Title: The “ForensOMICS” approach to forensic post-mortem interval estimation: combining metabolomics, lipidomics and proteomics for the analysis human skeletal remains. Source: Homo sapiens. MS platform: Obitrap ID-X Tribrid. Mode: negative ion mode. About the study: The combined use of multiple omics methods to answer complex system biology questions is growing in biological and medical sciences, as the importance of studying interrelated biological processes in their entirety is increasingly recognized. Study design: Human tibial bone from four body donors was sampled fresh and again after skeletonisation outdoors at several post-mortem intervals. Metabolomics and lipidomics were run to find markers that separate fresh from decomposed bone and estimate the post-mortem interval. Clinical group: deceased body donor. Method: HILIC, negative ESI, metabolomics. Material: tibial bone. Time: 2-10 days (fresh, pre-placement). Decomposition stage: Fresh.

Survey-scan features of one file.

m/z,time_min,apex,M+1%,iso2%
913.633,7.22,1.4e5,67,-
683.311,7.22,3.8e4,-,-
843.631,7.23,1.3e5,-,-
767.564,7.23,1.3e5,64,16
772.374,7.23,1.2e5,59,-
891.651,7.23,1.2e5,-,-
766.586,7.23,9.2e4,-,-
925.678,7.23,7.6e4,-,-
519.388,7.23,7.2e4,-,-
491.399,7.23,6.8e4,-,-
697.407,7.23,6.1e4,-,-
753.585,7.23,5.6e4,-,-
981.621,7.23,5.5e4,-,-
731.329,7.23,4.6e4,-,-
919.600,7.23,4.3e4,72,-
857.532,7.23,3.8e4,-,-
1033.711,7.23,3.8e4,-,-
709.361,7.23,3.8e4,-,-
857.646,7.23,7.4e4,-,-
748.526,7.23,6.9e4,-,-
781.615,7.25,1.5e5,58,-
877.549,7.25,4.0e4,-,-
481.328,7.26,2.0e5,-,-
451.309,7.26,1.5e5,-,-
605.334,7.26,5.2e4,-,-
781.544,7.26,4.8e4,62,-
466.300,7.26,4.5e4,-,-
755.351,7.26,4.0e4,-,-
636.479,7.27,1.4e5,43,-
789.584,7.27,1.3e5,51,-
683.543,7.27,1.2e5,41,-
607.503,7.27,9.4e4,37,-
762.518,7.27,4.9e4,-,-
412.121,7.27,3.7e4,-,-
863.618,7.28,6.4e4,49,-
671.500,7.28,4.7e4,-,-
847.587,7.28,3.8e4,-,-
767.527,7.28,3.8e4,-,-
777.586,7.29,1.7e5,49,-
615.492,7.29,1.4e5,45,-
712.479,7.30,1.7e5,57,-
666.490,7.30,1.1e5,34,-
875.618,7.30,1.1e5,53,-
552.497,7.30,8.2e4,36,-
637.513,7.30,6.6e4,-,-
483.326,7.31,9.1e4,-,-
482.331,7.31,6.7e4,-,-
649.370,7.31,6.7e4,-,-
831.583,7.31,5.0e4,-,-
741.549,7.32,8.4e4,41,-
783.558,7.33,5.9e4,75,-
730.327,7.33,5.7e4,-,-
987.709,7.34,2.0e5,-,-
809.610,7.34,1.6e5,51,-
788.578,7.34,1.4e5,-,-
901.635,7.34,7.2e4,64,-
439.281,7.34,6.1e4,-,-
787.531,7.34,5.1e4,-,-
856.564,7.34,4.2e4,-,-
839.620,7.34,4.0e4,-,-
835.624,7.35,2.2e5,60,-
803.600,7.35,1.7e5,48,-
887.659,7.35,6.5e4,62,-
985.737,7.35,5.9e4,55,-
582.507,7.35,4.3e4,-,-
934.645,7.36,1.4e5,-,-
889.633,7.36,9.6e4,-,-
1023.766,7.36,9.1e4,67,-
720.407,7.36,6.8e4,-,-
599.327,7.36,5.7e4,-,-
684.337,7.36,5.5e4,41,-
565.444,7.36,4.9e4,-,-
584.479,7.36,4.2e4,-,-
618.471,7.36,4.1e4,-,-
563.429,7.37,1.2e5,42,-
777.546,7.37,1.2e5,-,-
594.508,7.37,1.1e5,-,-
790.548,7.37,9.1e4,-,-
862.646,7.37,7.5e4,-,-
814.594,7.37,5.9e4,-,-
727.533,7.37,4.4e4,-,-
865.586,7.38,2.0e5,50,24
982.517,7.38,1.0e5,-,-
836.514,7.38,9.2e4,37,-
724.569,7.38,4.6e4,-,-
845.535,7.38,3.8e4,-,-
908.514,7.39,1.3e5,48,-
955.605,7.39,5.0e4,-,-
904.502,7.39,3.7e4,-,-
768.528,7.40,1.8e5,47,41
698.511,7.40,7.0e4,-,-
976.501,7.40,6.1e4,-,-
712.569,7.40,4.0e4,-,-
1110.829,7.40,3.9e4,-,-
830.521,7.41,8.1e4,-,-
983.521,7.41,5.6e4,-,-
589.427,7.41,5.6e4,-,-
857.536,7.41,5.4e4,-,-
1050.504,7.41,5.3e4,-,-
949.587,7.41,4.4e4,-,-
595.511,7.41,4.3e4,-,-
914.679,7.41,4.2e4,-,-
1044.488,7.41,3.9e4,-,-
789.615,7.41,3.8e4,-,-
809.574,7.42,1.9e5,47,-
988.712,7.42,1.3e5,-,-
775.529,7.42,1.1e5,-,-
689.391,7.42,8.1e4,-,-
755.528,7.42,8.1e4,49,47
1007.775,7.42,5.9e4,-,-
918.669,7.42,5.7e4,-,-
798.424,7.42,5.0e4,-,-
858.649,7.42,4.2e4,-,-
1049.782,7.43,7.6e4,-,-
914.637,7.43,7.5e4,-,-
942.709,7.43,6.5e4,-,-
1045.709,7.43,4.1e4,-,-
815.561,7.44,1.3e5,62,25
837.641,7.44,9.1e4,83,-
901.539,7.44,3.9e4,-,-
883.548,7.44,3.8e4,-,-
715.569,7.45,1.9e5,44,-
905.551,7.45,1.5e5,60,24
833.551,7.45,1.1e5,-,-
871.549,7.45,9.7e4,-,-
771.552,7.45,8.5e4,-,-
980.557,7.45,5.3e4,-,-
835.550,7.45,4.6e4,-,-
1070.503,7.45,4.5e4,64,-
827.558,7.46,9.8e4,41,-
917.666,7.46,9.7e4,-,-
856.535,7.46,9.4e4,-,-
1002.515,7.46,8.2e4,-,-
859.661,7.46,7.8e4,-,-
783.551,7.46,6.4e4,-,-
744.549,7.46,5.2e4,-,-
919.552,7.46,4.9e4,-,-
925.522,7.46,3.7e4,-,-
1041.523,7.46,3.7e4,-,-
913.634,7.47,1.2e5,-,-
973.537,7.47,7.5e4,52,-
939.534,7.47,4.0e4,-,-
790.402,7.47,3.7e4,-,-
979.555,7.47,1.1e5,-,-
862.529,7.47,9.3e4,56,47
834.555,7.47,4.5e4,-,-
934.529,7.48,1.7e5,46,17
1008.533,7.48,1.1e5,66,-
821.564,7.48,9.7e4,-,-
745.559,7.48,5.7e4,35,-
860.665,7.48,5.6e4,-,-
930.517,7.48,5.5e4,58,-
1003.519,7.48,5.1e4,-,-
1050.785,7.48,5.1e4,-,-
922.575,7.49,9.9e4,50,-
918.550,7.49,5.3e4,-,-
1076.521,7.49,5.0e4,-,-
1136.845,7.49,4.6e4,68,-
1008.734,7.49,4.3e4,-,-
749.516,7.50,5.8e4,-,-
847.588,7.50,4.9e4,81,-
559.344,7.51,1.9e5,41,-
952.698,7.51,1.6e5,-,-
863.657,7.51,1.2e5,52,-
531.370,7.51,6.4e4,-,-
875.570,7.51,5.9e4,-,-
727.533,7.51,5.7e4,41,-
509.374,7.51,5.0e4,-,-
687.541,7.51,3.7e4,-,-
977.720,7.52,2.0e5,-,-
968.742,7.52,1.4e5,-,-
918.708,7.52,1.1e5,-,-
1011.761,7.52,6.2e4,59,-
517.298,7.52,5.6e4,-,-
799.606,7.53,7.4e4,-,-
463.326,7.53,4.9e4,-,-
1000.734,7.53,4.6e4,-,-
796.559,7.53,4.3e4,-,-
807.559,7.54,2.2e5,59,-
1033.787,7.54,5.8e4,-,-
930.708,7.54,5.2e4,-,-
961.734,7.54,5.0e4,-,-
917.705,7.55,2.0e5,-,-
943.720,7.55,1.6e5,-,-
795.631,7.55,1.5e5,50,-
869.596,7.55,1.4e5,48,-
369.239,7.55,1.2e5,-,-
726.384,7.55,9.9e4,45,-
831.632,7.55,9.6e4,-,-
895.611,7.55,9.1e4,50,-
851.657,7.55,8.6e4,-,-
845.532,7.55,6.8e4,-,-
535.383,7.55,5.5e4,-,-
798.425,7.55,4.9e4,-,-
627.462,7.55,4.7e4,-,-
491.315,7.55,4.7e4,-,-
810.610,7.55,4.7e4,-,-
744.523,7.55,4.2e4,-,-
767.600,7.55,4.2e4,-,-
932.687,7.55,4.1e4,-,-
